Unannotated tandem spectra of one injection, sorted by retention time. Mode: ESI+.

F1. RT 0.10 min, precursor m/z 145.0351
Very strong, 50-100%	84.960,122.019
Strong, 15-50%	121.966,102.970,120.981
Medium, 4-15%	97.008,62.929,135.008
Weak, 0-4%	100.112,56.965,118.967

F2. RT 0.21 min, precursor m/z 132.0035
Very strong, 50-100%	122.019,72.937
Strong, 15-50%	99.003,113.964,90.948,86.096,97.008
Medium, 4-15%	125.961,88.004,108.958,107.950,71.930,89.940

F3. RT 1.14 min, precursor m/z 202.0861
Very strong, 50-100%	184.076,202.086
Medium, 4-15%	156.081,185.079

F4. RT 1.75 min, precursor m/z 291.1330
Very strong, 50-100%	273.123,291.132
Strong, 15-50%	224.028
Medium, 4-15%	227.117,196.054

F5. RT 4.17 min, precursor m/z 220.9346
Very strong, 50-100%	90.977,149.024
Medium, 4-15%	174.985,161.131

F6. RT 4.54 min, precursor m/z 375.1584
Very strong, 50-100%	176.082
Strong, 15-50%	148.050,375.159,177.085
Medium, 4-15%	148.087
Weak, 0-4%	149.055

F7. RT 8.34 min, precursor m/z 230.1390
Very strong, 50-100%	230.142
Medium, 4-15%	148.087,192.911,189.115,144.999,99.084,58.066

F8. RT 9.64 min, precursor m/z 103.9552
Very strong, 50-100%	62.929
Strong, 15-50%	58.066

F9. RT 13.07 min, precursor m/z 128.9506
Very strong, 50-100%	86.006
Strong, 15-50%	111.968,95.012,88.953
Medium, 4-15%	97.008,77.001,106.963
Weak, 0-4%	86.956,95.031,87.092,70.942,87.055

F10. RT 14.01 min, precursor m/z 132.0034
Very strong, 50-100%	122.019,72.937,113.964
Strong, 15-50%	99.003,90.948,86.096,97.008,125.961
Medium, 4-15%	108.958,88.004,107.950,71.930,90.903,89.002

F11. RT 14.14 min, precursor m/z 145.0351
Very strong, 50-100%	84.960,122.019,121.966
Strong, 15-50%	102.970,120.981
Medium, 4-15%	62.929,97.008,103.956,56.965,135.008

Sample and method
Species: Homo sapiens
MS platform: Q Exactive
Study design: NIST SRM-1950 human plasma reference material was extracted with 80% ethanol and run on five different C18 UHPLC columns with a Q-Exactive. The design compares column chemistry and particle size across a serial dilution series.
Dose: dilution factor 1
Method: Kinetex 2.6 um C18
Material: serum (NIST SRM 1950)
Extract: 80% ethanol
Title: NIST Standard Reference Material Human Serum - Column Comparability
